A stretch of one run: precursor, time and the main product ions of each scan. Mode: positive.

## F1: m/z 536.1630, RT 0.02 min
m/e|Relative intensity
149.044|50
167.055|17
221.084|11
223.063|10
225.042|3
239.094|7
281.050|55
283.029|1
297.082|1
299.061|100
326.964|2
341.016|7
344.975|21
355.069|2
359.027|16
399.003|1
415.035|46
503.107|3

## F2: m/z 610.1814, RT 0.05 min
m/e|Relative intensity
149.044|16
167.055|6
221.084|26
225.043|2
239.094|17
266.996|1
268.977|2
281.050|11
285.009|31
299.061|23
344.976|4
355.069|100
359.028|1
373.080|2
400.984|9
415.035|11
418.994|9
489.052|2

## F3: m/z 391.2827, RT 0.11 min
m/e|Relative intensity
113.104|45
149.046|96
166.990|18
261.040|19
279.117|100
280.228|3
293.225|3
307.269|2
329.853|2
331.122|7
332.092|6
333.200|3
346.825|5
349.268|3
356.254|5
373.206|15
374.150|10
382.355|4

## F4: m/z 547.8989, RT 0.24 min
m/e|Relative intensity
255.101|25
440.870|22
450.348|32
459.289|31
473.102|22
485.793|49
488.117|31
488.907|54
501.510|38
503.206|48
504.296|39
505.272|22
528.203|25
529.439|100
530.186|76
531.181|71
536.399|55
539.382|23

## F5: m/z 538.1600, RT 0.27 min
m/e|Relative intensity
149.044|94
150.044|13
151.041|26
167.055|39
169.051|14
221.084|13
223.065|12
281.050|48
282.051|22
283.048|58
299.061|93
300.061|38
301.058|100
344.974|17
345.975|13
346.973|44
361.024|22
417.034|31

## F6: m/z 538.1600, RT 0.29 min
m/e|Relative intensity
281.070|7
282.022|3
283.045|11
503.598|1
504.384|2
505.169|30
520.283|7
521.173|100
522.106|2

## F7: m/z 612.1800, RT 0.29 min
m/e|Relative intensity
149.044|22
167.055|8
221.084|26
223.080|11
239.094|21
281.049|12
285.008|27
286.010|11
287.006|21
299.061|18
300.061|8
301.058|12
355.069|62
356.069|38
357.066|100
402.982|9
417.033|10
420.990|8

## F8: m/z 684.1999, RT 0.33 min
m/e|Relative intensity
128.948|3
149.044|22
167.055|10
209.008|3
221.084|38
223.063|6
225.043|28
239.094|18
281.050|12
285.008|22
299.062|14
341.016|44
355.069|61
359.027|100
400.982|7
418.995|7
429.088|36
475.001|5

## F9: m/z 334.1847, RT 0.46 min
m/e|Relative intensity
101.090|14
123.135|9
125.136|15
131.039|10
143.133|10
149.000|19
167.124|11
167.805|11
169.220|46
171.177|47
204.118|17
219.128|8
234.729|7
290.143|11
293.117|13
299.329|13
316.201|38
317.117|100

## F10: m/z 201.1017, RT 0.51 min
m/e|Relative intensity
101.040|1
111.146|4
112.091|1
125.066|2
128.087|6
129.033|10
141.113|9
147.098|5
151.094|2
155.124|3
158.004|4
159.972|100
183.112|34

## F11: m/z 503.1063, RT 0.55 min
m/e|Relative intensity
221.077|16
281.088|100
299.118|6
341.110|17
362.977|6
385.108|6
405.111|10
415.174|36
417.841|6
429.249|7
442.887|15
444.058|6
458.968|12
459.900|11
461.225|12
475.091|7
485.066|55
486.175|32

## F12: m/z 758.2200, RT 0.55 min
m/e|Relative intensity
95.879|7
149.044|54
167.054|18
221.083|34
225.042|25
239.095|11
281.051|62
285.008|8
299.060|100
341.015|22
344.974|14
355.070|63
359.027|68
399.141|7
409.128|7
415.035|55
429.086|33
503.107|14

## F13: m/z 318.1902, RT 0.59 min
m/e|Relative intensity
73.108|7
101.029|6
115.107|13
139.084|6
157.184|40
169.141|8
183.203|8
203.196|17
204.194|6
227.089|7
259.125|8
273.213|12
274.065|11
274.913|5
276.956|6
300.194|38
301.191|100
302.181|6

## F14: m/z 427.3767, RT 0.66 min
m/e|Relative intensity
111.057|5
128.977|16
185.154|9
251.186|5
269.157|100
287.212|28
295.274|3
297.238|4
315.221|14
329.039|3
339.113|4
365.256|3
367.144|6
368.900|3
383.382|4
384.949|4
395.205|3
409.295|11

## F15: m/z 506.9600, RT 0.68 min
m/e|Relative intensity
225.122|20
283.079|15
409.209|18
417.033|20
427.166|11
431.858|14
441.126|12
443.736|13
446.908|46
448.308|29
449.339|13
461.352|15
462.226|13
465.980|14
471.338|17
484.798|18
489.042|100
490.128|30

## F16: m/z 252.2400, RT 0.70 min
m/e|Relative intensity
100.073|1
138.056|47
140.081|21
145.053|2
152.126|2
153.115|35
155.185|10
175.173|1
180.133|100
180.899|4
192.192|4
195.203|16
208.231|1
210.162|2
234.132|16
235.108|9

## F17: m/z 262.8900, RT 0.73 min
m/e|Relative intensity
131.972|6
149.142|15
154.988|12
157.008|6
165.201|5
176.019|5
185.185|8
186.192|8
202.048|9
205.207|16
206.215|5
217.169|12
221.127|26
222.201|8
235.250|20
244.147|16
245.180|100
246.124|33

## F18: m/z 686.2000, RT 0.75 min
m/e|Relative intensity
340.935|6
341.969|9
343.052|8
355.109|7
356.157|5
357.065|13
371.286|5
429.083|46
430.129|50
431.141|100
588.099|5
609.597|4
626.190|7
645.726|5
649.968|5
668.024|20
668.943|8
669.709|4

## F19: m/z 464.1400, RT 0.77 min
m/e|Relative intensity
155.016|3
171.152|4
187.131|2
304.124|4
327.181|2
329.248|2
346.128|5
347.060|3
379.187|3
404.080|10
404.889|4
406.868|2
419.674|4
424.012|2
429.138|13
446.148|26
447.141|100
453.004|4

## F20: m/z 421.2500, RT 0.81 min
m/e|Relative intensity
155.143|8
290.343|8
321.003|10
323.072|15
331.242|15
332.042|11
336.107|6
347.188|14
359.244|9
360.044|9
361.022|28
361.951|15
376.797|14
379.731|15
385.466|6
386.365|9
402.956|100
403.886|68

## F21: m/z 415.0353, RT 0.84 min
m/e|Relative intensity
161.168|8
219.163|8
265.219|10
269.164|9
316.989|9
326.129|7
327.015|12
342.892|9
353.385|14
355.078|24
355.913|9
357.161|10
366.227|10
371.184|10
373.919|8
379.244|10
397.042|100
398.060|23

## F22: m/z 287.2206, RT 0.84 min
m/e|Relative intensity
97.005|4
98.984|4
123.081|3
160.977|5
177.067|100
182.825|3
224.965|4

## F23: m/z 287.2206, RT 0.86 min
m/e|Relative intensity
99.027|7
128.950|11
158.981|8
176.220|5
177.102|50
196.917|4
198.242|6
211.244|9
223.203|8
225.069|19
227.108|21
231.220|4
241.131|12
243.292|11
246.088|14
255.143|5
269.241|100
270.236|40

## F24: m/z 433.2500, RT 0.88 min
m/e|Relative intensity
209.021|7
261.327|9
289.134|11
313.284|7
318.981|11
320.961|42
323.009|31
345.133|25
372.885|24
375.100|17
389.070|19
391.023|8
391.875|13
397.228|14
405.012|7
415.057|100
416.117|47
416.897|8

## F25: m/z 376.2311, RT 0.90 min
m/e|Relative intensity
207.038|15
279.192|15
282.191|7
293.077|4
301.092|7
303.186|6
313.159|4
316.969|23
319.050|7
321.395|5
335.048|24
335.949|5
336.811|4
340.890|8
342.001|14
359.091|100
360.158|39
376.226|10

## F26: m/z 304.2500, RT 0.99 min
m/e|Relative intensity
99.127|14
127.081|8
186.114|9
195.185|10
202.134|9
213.159|8
241.259|10
244.146|27
245.293|11
257.858|7
260.282|12
261.913|23
262.953|14
269.075|32
274.026|14
277.193|15
286.213|65
287.193|100

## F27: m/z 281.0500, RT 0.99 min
m/e|Relative intensity
94.962|2
106.910|3
123.081|4
147.932|2
221.138|4
223.096|3
235.130|3
236.080|2
263.125|5
263.162|3
278.912|3
281.050|100

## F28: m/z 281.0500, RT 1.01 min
m/e|Relative intensity
123.129|6
149.141|6
169.132|8
170.920|6
207.145|15
218.923|13
221.194|18
223.173|14
224.221|8
225.260|9
235.128|25
237.125|11
238.232|14
239.054|15
240.141|17
245.204|29
263.181|100
264.286|18

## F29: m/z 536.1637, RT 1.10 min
m/e|Relative intensity
149.044|50
167.055|19
221.084|10
223.063|9
225.043|4
239.094|7
281.050|58
283.027|1
297.081|2
299.061|100
326.963|3
341.016|7
344.975|23
355.068|2
359.027|15
415.035|45
503.104|3

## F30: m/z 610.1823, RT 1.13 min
m/e|Relative intensity
149.044|16
167.055|7
221.084|26
225.042|2
239.094|17
268.977|1
281.050|11
285.009|31
299.061|23
339.036|1
344.975|5
355.069|100
359.026|1
373.079|2
400.983|10
415.035|10
418.993|9
489.056|3

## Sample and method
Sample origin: Homo sapiens
Mass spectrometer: LTQ Orbitrap Velos
Preparation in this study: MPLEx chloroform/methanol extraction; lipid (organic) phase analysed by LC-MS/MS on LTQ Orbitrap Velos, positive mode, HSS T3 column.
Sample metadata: time: 12 h; extract: MPLEx chloroform/methanol, organic phase; treatment: mock infection; material: primary human airway epithelial cells; method: lipidomics, positive mode, LTQ Orbitrap Velos, HSS T3 column
Title: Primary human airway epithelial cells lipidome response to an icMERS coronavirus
